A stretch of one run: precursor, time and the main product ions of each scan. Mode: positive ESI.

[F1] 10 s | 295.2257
278.240 22
278.177 59
277.214 100
253.153 35
236.146 24
234.992 20
231.212 12
222.120 35
221.116 20
212.053 20
204.108 28
204.097 11
199.031 16
179.108 12
166.094 14
162.096 48
161.096 30
149.946 16
147.082 18
139.104 15
137.060 13
88.113 11

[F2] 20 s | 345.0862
345.087 100
328.177 7
328.081 36
328.009 4
291.996 15
290.002 9
282.158 3
238.997 12
236.999 20
234.997 2
201.019 5
185.992 30
183.997 94
181.999 36
153.064 2
112.043 5
110.046 7
95.017 10
93.020 20
77.990 3
75.995 10
57.047 5

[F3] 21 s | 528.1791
528.181 100
470.577 10
429.966 15
422.086 13
369.087 15
367.093 14
353.116 89
347.962 20
338.688 12
336.686 10
331.987 14
322.713 25
320.718 42
309.125 26
278.115 22
262.756 16
261.088 52
249.987 53
246.783 21
160.042 16
114.894 24
112.896 54

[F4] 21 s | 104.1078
104.104 100
60.082 34
59.074 2
58.067 24

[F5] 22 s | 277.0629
277.063 26
136.940 7
112.896 100

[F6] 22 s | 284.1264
284.126 100
267.211 1
267.186 7
267.118 1
266.207 1
252.114 2
252.002 3
251.953 1
249.186 3
247.955 3
245.950 4
225.049 21
208.014 4
202.067 3
184.129 1
163.931 1
152.050 2
120.001 1
119.932 1
114.891 2
112.894 2
81.071 1

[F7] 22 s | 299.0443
299.042 100
262.936 1
243.064 5
224.978 3
222.987 6
201.072 3
200.067 1
186.999 9
166.951 2
165.075 3
153.013 1
150.992 3
147.069 1
138.939 2
135.081 2
135.001 3
130.938 8
118.886 2
116.891 9
114.896 3
112.897 2
107.089 1

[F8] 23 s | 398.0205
398.016 61
381.296 2
323.916 4
316.016 35
315.955 6
315.014 3
300.044 13
300.005 26
299.036 2
267.973 3
266.031 5
249.986 25
241.997 4
234.013 100
218.038 14
151.951 3
135.974 2
114.893 4
112.896 4

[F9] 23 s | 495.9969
495.995 73
414.091 3
413.991 22
398.121 3
398.019 31
397.866 3
397.844 7
366.132 3
331.989 52
331.932 5
321.881 4
316.016 42
315.023 4
299.997 5
267.977 4
249.985 100
234.013 79
218.039 3
151.952 8
136.939 4
114.895 3
112.891 5

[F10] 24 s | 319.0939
319.094 100
274.909 2
236.914 16
234.914 2
220.940 27
220.904 2
218.943 14
138.938 47
136.940 29

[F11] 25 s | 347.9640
347.963 24
266.019 3
249.987 100
249.926 2

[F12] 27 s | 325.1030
325.103 100
307.207 5
295.172 3
290.230 1
290.173 3
265.186 2
251.095 2
250.991 3
238.113 6
226.982 3
212.116 2
209.057 3
208.172 5
196.109 2
195.044 2
180.052 2
160.899 12
156.142 2
144.925 2
139.013 2
137.035 2
88.114 5

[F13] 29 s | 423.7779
326.236 12
326.210 100
326.195 40
326.111 56
266.152 49
249.994 11
136.935 16
59.056 3

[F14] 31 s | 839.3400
839.336 11
453.165 100
425.134 53

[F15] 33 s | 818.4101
818.408 26
432.237 52
415.211 100
404.206 18
387.180 30
281.137 7
267.121 2
135.080 3
119.085 11

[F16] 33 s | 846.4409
846.439 19
432.236 57
415.210 100
397.201 6
295.118 6
281.138 16
135.080 7
119.085 15

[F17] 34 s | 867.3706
867.368 13
454.882 19
454.725 2
454.394 5
454.056 4
453.165 100
451.723 3

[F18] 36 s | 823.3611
823.360 40
453.166 6
437.193 100
409.162 26

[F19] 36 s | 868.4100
454.169 93
453.164 100

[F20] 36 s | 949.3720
949.367 34
889.347 8
867.372 6
535.169 28
475.151 3
453.166 100
437.190 2

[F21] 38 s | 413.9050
397.219 47
397.197 47
341.203 15
280.125 66
279.123 40
263.130 51
235.095 24
151.074 63
134.065 27
133.068 90
133.056 27
129.066 18
129.052 58
119.085 99
111.043 8
88.116 100

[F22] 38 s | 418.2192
418.219 100
401.294 1
401.223 1
401.199 6
383.246 2
383.140 1
345.149 5
341.210 2
298.119 1
297.119 1
289.082 3
283.146 2
282.145 1
137.088 2
136.082 3
135.080 4
133.062 2
122.094 2
121.093 12
120.089 40
119.085 45
118.071 1

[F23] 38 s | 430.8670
415.216 12
414.205 18
396.187 3
396.171 3
297.135 71
297.114 9
279.122 25
264.131 6
263.128 3
177.096 3
151.074 3
135.083 3
135.077 5
133.095 5
133.065 100
129.055 3
120.095 6
119.084 13
81.036 4

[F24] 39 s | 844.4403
458.177 4
457.176 3
456.175 6
455.164 4
454.171 12
453.166 14
432.238 58
430.224 26
415.211 100
413.194 20
395.190 3
281.134 4
279.118 3
135.080 3
119.085 12

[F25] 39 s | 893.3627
893.370 43
479.162 91
478.172 5
454.175 6
453.165 100
437.198 3

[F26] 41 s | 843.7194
840.760 3
826.397 3
658.571 8
474.273 4
473.273 4
457.169 18
456.186 6
456.164 21
455.165 15
454.177 4
453.168 100
437.192 7
432.238 11
429.324 5
429.296 13
429.263 10
429.216 18
429.148 3
428.300 5
416.212 5
415.207 9
412.283 3

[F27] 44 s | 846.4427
846.436 14
432.235 42
415.209 100
397.200 4
295.117 4
281.138 12
135.080 5
119.085 11

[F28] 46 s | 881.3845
881.385 26
467.182 100
453.166 31

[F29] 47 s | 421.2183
421.217 100
404.179 1
386.173 1
361.201 1
361.150 1
351.198 1
338.975 1
291.098 1
290.273 1
287.144 17
269.132 2
257.001 1
203.112 1
196.139 1
195.122 2
177.111 1
153.072 6
132.140 5
88.112 1

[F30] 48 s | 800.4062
800.409 36
432.238 38
415.210 100
397.200 3
386.208 25
369.182 41
313.118 8
281.137 5
135.080 2
119.085 10

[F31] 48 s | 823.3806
823.376 73
455.169 15
454.170 8
453.164 12
439.197 3
438.195 3
437.193 100
409.166 41
408.187 3

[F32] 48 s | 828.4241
828.431 47
460.267 10
432.237 27
415.211 47
414.228 100
397.201 79
281.137 2
263.127 19
135.080 2
119.085 14

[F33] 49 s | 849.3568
849.364 24
453.165 23
437.192 20
435.244 5
435.158 100
434.243 9
433.241 9
432.237 5
418.221 12
417.217 25
416.214 27
415.210 13
120.088 2
119.085 4

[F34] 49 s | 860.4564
860.454 38
474.273 3
460.264 2
454.166 3
453.164 3
446.324 8
446.252 57
432.235 13
429.225 100
415.211 28
295.151 3
281.139 4
133.101 4
119.085 7

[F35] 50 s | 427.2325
427.233 100
410.320 4
392.240 1
367.114 1
284.178 1
283.179 2
133.086 1
119.085 2
89.063 1
59.063 23

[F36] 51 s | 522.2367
522.240 20
505.215 12
466.176 2
449.150 100
393.087 37
337.024 9
260.993 4

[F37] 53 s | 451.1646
451.161 100
434.181 15
433.156 8
395.100 23
391.209 1
391.163 2
387.193 8
377.090 9
339.041 3
331.131 14
321.024 2
313.120 1
275.066 2
231.072 1
227.039 1
175.015 4
165.029 3
147.119 1
147.018 1
120.088 3
119.086 4
117.008 1

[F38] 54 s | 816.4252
816.436 30
474.286 10
457.261 4
439.252 10
432.237 44
415.210 100
402.225 19
397.200 3
385.199 26
281.139 6
263.128 2
261.109 3
251.127 33
135.083 2
133.065 7
119.085 10

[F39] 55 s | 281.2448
281.247 27
263.248 2
263.235 2
263.126 3
245.227 6
235.245 2
221.016 2
151.077 3
135.080 11
133.099 4
133.064 100
131.074 4
119.084 3
109.102 4
107.087 7
105.070 12
98.975 2
95.087 3
91.054 3
81.074 3
67.056 3
55.059 2

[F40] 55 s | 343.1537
326.157 4
308.265 3
287.063 5
234.060 3
227.045 3
175.007 2
163.074 100
105.034 21
83.052 2

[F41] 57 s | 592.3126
592.317 100
575.265 3
536.216 1
532.077 1
512.443 1
512.414 12
495.395 4
449.130 1
437.184 1
385.269 3
257.252 1
178.120 4
132.139 1
123.081 1
89.057 1
88.113 20
88.076 1

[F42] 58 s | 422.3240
422.326 100
405.157 15
373.199 1
363.253 1
349.096 13
341.174 1
293.034 3
175.015 1
144.101 1
123.119 1
95.086 1
85.029 3
81.072 1
60.082 1

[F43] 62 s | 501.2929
501.293 100
484.276 2
483.269 2
456.302 1
456.286 3
445.151 3
441.123 1
419.220 2
419.186 7
415.224 1
415.208 3
360.263 5
359.254 1
343.219 1
297.133 1
256.188 1
256.174 1
156.138 1
135.087 1
132.139 2
119.084 3
59.063 11

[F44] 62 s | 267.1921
250.205 3
250.181 3
249.189 3
249.174 3
225.130 3
211.109 34
155.046 25
107.091 2
98.985 100
80.976 3
57.070 2

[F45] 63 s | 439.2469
422.355 3
421.279 3
421.204 3
381.368 3
305.165 3
263.127 3
261.111 56
239.153 4
229.118 3
214.953 3
211.113 5
199.114 2
135.079 2
133.064 9
129.052 2
119.085 100
113.057 5
111.042 3
83.051 2
59.064 4

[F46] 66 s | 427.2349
427.236 100
410.296 4
409.262 2
395.185 2
371.156 1
367.232 1
366.973 1
344.982 1
335.179 1
292.176 1
286.250 2
193.120 1
188.113 2
187.111 1
133.063 3
132.138 1
119.089 5
101.108 1
89.117 2
88.112 3
59.084 1
59.063 19

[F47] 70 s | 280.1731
224.098 3
206.089 14
205.087 4
202.049 2
150.026 100
149.023 99
122.031 3
121.029 5
57.073 5

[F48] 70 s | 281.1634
281.167 44
263.235 15
245.223 6
239.147 6
235.245 8
221.090 4
221.058 5
207.183 4
207.091 14
205.085 5
179.091 4
151.028 100
150.027 73
149.022 55
137.083 4
135.079 7
133.063 6
122.034 7
98.976 4
84.082 5
81.071 4
57.074 4

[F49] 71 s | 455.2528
455.253 100
397.201 3
395.147 2
393.155 1
353.956 1
279.124 2
228.231 1
187.096 1
133.064 2
132.137 1
119.085 7
88.113 1
59.064 41

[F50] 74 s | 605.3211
605.317 12
588.359 11
532.298 40
531.298 5
476.236 52
475.233 17
389.267 5
264.167 89
263.164 100
220.141 4
219.139 4
208.104 35
207.101 64
178.130 29
177.128 54
164.078 2
163.074 6
121.064 4
87.045 5

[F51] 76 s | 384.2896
384.289 59
367.275 7
367.260 3
367.238 3
367.202 7
349.316 4
349.300 4
349.273 7
349.244 3
334.313 3
326.286 11
283.141 3
250.117 9
233.110 3
232.101 4
187.108 4
167.142 4
133.062 7
119.089 3
88.114 100
59.063 35
57.069 3

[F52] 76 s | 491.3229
491.322 100
474.399 2
474.271 1
447.336 1
431.174 19
430.312 1
394.342 2
377.324 1
375.110 6
335.180 2
319.048 1
279.115 2
271.200 2
264.266 1
223.052 3
215.143 1
184.073 10
166.062 1
125.002 1
104.108 3
86.097 1
59.062 1

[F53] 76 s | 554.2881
554.284 100
537.401 5
537.309 5
481.179 5
455.247 2
413.263 99
371.221 2
365.297 4
354.280 3

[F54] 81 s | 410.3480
410.346 100
393.320 60
393.233 3
369.209 3
369.182 3
369.131 3
357.274 4
350.168 8
309.133 2
239.147 74
209.028 2
195.116 2
177.111 5
133.086 20
132.137 7
89.061 12
88.111 2

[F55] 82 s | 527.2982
527.295 62
509.289 7
471.121 6
469.141 4
467.177 6
426.144 4
415.231 2
415.199 2
407.130 3
386.275 4
377.187 3
353.313 3
219.177 4
163.109 2
113.096 100
95.087 6

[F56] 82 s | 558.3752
558.378 100
541.417 3
541.330 6
541.307 9
541.279 8
523.475 4
517.376 4
498.305 34
498.079 4
471.380 10
458.794 6
439.227 10
438.209 3
417.296 5
415.203 6
373.237 3
342.279 11
342.256 3
341.265 3
182.997 3
119.088 8
88.112 17

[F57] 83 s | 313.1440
313.146 67
296.223 10
296.197 10
278.170 7
268.264 16
267.211 4
239.131 3
225.173 3
212.131 3
211.145 3
205.086 26
193.097 10
190.905 3
184.103 3
183.096 3
149.023 99
123.083 3
115.058 3
102.092 3
91.054 100
65.041 3
59.067 6

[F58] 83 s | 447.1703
447.168 100
391.107 12
387.238 5
387.210 3
387.189 1
335.179 1
335.037 2
327.219 2
327.184 31
285.168 2
279.116 2
271.202 2
268.163 2
267.161 62
259.013 5
223.052 3
147.119 3
59.061 2

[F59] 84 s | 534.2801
534.282 100
517.259 2
517.239 12
517.220 4
517.195 5
493.092 8
489.271 2
489.230 19
485.285 3
475.229 6
475.206 4
473.189 3
461.189 5
452.396 4
433.232 3
403.370 3
369.165 8
348.290 6
249.109 5
222.005 2
105.069 4
88.114 16

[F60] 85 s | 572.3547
572.348 100
555.401 2
555.324 7
554.281 2
529.230 1
527.296 5
527.274 1
514.258 2
512.150 2
512.110 4
460.266 5
397.193 1
387.296 6
275.197 1
184.073 8
171.111 1
119.083 3
113.096 15
104.106 1
102.125 2
88.114 2
59.064 1

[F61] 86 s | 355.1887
355.184 100
338.344 50
338.312 4
338.176 12
321.315 11
299.151 10
295.219 5
295.193 3
273.177 47
255.135 8
221.120 10
221.111 9
205.151 4
205.119 9
199.074 6
159.115 37
144.094 6
133.062 5
121.094 3
119.084 13
109.104 3
59.064 21

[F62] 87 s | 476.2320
476.226 49
459.279 15
459.258 18
459.233 3
459.192 4
441.315 3
441.183 4
435.183 4
435.113 7
433.223 10
432.218 7
431.172 100
420.246 6
416.196 7
375.107 3
364.172 3
313.274 11
203.088 4
201.114 4
177.110 6
119.088 4
59.061 4

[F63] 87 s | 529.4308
529.430 100
512.396 3
512.299 20
512.280 10
511.300 8
494.279 17
476.285 2
471.379 8
469.231 3
469.149 22
425.192 4
409.173 6
388.296 53
387.287 6
340.291 8
339.284 3
313.272 17
228.196 3
133.098 2
113.093 3
102.057 10
59.064 17

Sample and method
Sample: run type: pooled QC
Title: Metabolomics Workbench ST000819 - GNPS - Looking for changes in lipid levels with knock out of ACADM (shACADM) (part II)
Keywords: Metabolomics Workbench, ST000819, MS analysis
Repository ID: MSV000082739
